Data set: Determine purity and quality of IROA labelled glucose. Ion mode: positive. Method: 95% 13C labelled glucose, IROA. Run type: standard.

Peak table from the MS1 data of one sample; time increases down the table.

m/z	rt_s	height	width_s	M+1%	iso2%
160.070	60	7.9e5	3	-	-
400.134	60	7.6e5	6	-	-
152.046	60	6.9e5	9	-	-
416.087	60	6.1e5	3	-	-
161.073	61	2.1e6	4	-	-
282.013	61	1.2e6	16	-	-
290.157	61	1.1e6	5	-	-
303.038	61	9.8e5	7	-	-
213.047	61	8.5e5	4	-	-
426.089	61	5.7e5	4	-	-
343.113	61	5.5e5	3	-	-
290.615	61	1.3e6	6	-	-
278.182	61	9.2e5	5	-	-
328.094	61	7.5e5	5	-	-
238.121	61	4.9e5	5	-	-
289.082	61	2.0e6	10	-	-
268.082	61	1.9e6	7	-	-
291.117	61	1.9e6	6	-	-
296.306	61	8.5e5	6	-	-
128.107	61	4.4e5	5	-	-
148.657	62	1.2e6	5	-	-
254.102	62	1.2e6	6	-	-
192.088	62	7.6e5	4	-	-
288.078	62	7.5e5	6	-	-
399.632	62	7.0e5	4	-	-
416.136	62	6.3e5	3	-	-
268.102	62	5.6e5	2	-	-
329.097	62	1.3e6	5	-	-
417.139	62	1.0e6	10	-	-
284.143	62	9.3e5	5	-	-
299.145	62	2.1e6	5	-	-
397.132	62	1.4e6	12	-	-
417.946	62	1.0e6	11	-	-
298.586	62	1.0e6	8	-	-
309.090	62	9.4e5	6	-	-
347.055	62	7.6e5	6	-	-
360.148	62	6.1e5	7	-	-
151.065	62	5.3e5	3	-	-
289.097	63	1.8e6	10	-	-
148.085	63	5.4e5	3	-	-
187.552	63	2.3e6	4	-	-
408.077	63	6.5e5	5	-	-
175.089	63	2.3e6	4	-	-
247.168	63	2.2e6	7	-	-
280.594	63	2.2e6	4	-	-
189.056	63	1.6e6	5	-	-
330.137	63	1.4e6	8	-	-
303.123	63	1.1e6	3	-	-
204.042	63	9.5e5	7	-	-
243.102	63	6.6e5	4	-	-
282.088	63	6.3e5	7	-	-
302.120	63	6.3e5	2	-	-
288.129	63	5.1e5	2	-	-
189.070	63	5.0e5	6	-	-
437.207	63	4.8e5	4	-	-
343.162	63	4.6e5	6	-	-
192.074	63	4.3e5	3	-	-
241.010	64	1.9e6	15	-	-
297.108	64	1.7e6	4	-	-
206.046	64	1.3e6	6	-	-
136.062	64	9.4e5	15	-	-
399.080	64	9.1e5	4	-	-
141.020	64	9.1e5	5	-	-
285.027	64	9.1e5	7	-	-
176.092	64	9.1e5	4	-	-
409.083	64	7.8e5	7	-	-
329.134	64	7.6e5	8	-	-
296.105	64	6.8e5	4	-	-
225.559	64	6.5e5	8	-	-
207.043	64	6.0e5	3	-	-
221.086	64	5.9e5	3	-	-
390.067	64	5.8e5	3	-	-
208.567	64	5.7e5	3	-	-
193.067	64	5.6e5	3	-	-
237.095	64	5.0e5	3	-	-
213.053	64	5.0e5	2	-	-
83.086	64	4.7e5	3	-	-
221.058	64	1.3e6	4	-	-
305.111	64	8.9e5	5	-	-
280.092	64	8.7e5	3	-	-
265.083	64	7.3e5	3	-	-
132.517	64	7.2e5	12	-	-
187.050	64	7.0e5	3	-	-
391.073	64	6.6e5	4	-	-
220.556	64	6.0e5	3	-	-
195.538	64	2.2e6	4	-	-
305.095	64	1.7e6	4	-	-
321.108	64	1.3e6	3	-	-
264.026	64	1.3e6	6	-	-
231.055	64	9.2e5	25	-	-
267.119	64	7.3e5	8	-	-
133.064	64	5.9e5	7	-	-
312.620	64	5.7e5	2	-	-
379.122	64	5.1e5	4	-	-
245.161	64	4.9e5	3	-	-
222.085	65	2.0e6	4	-	-
212.053	65	1.2e6	4	-	-
154.030	65	5.5e5	2	-	-
217.130	65	5.5e5	3	-	-
313.121	65	1.1e6	4	-	-
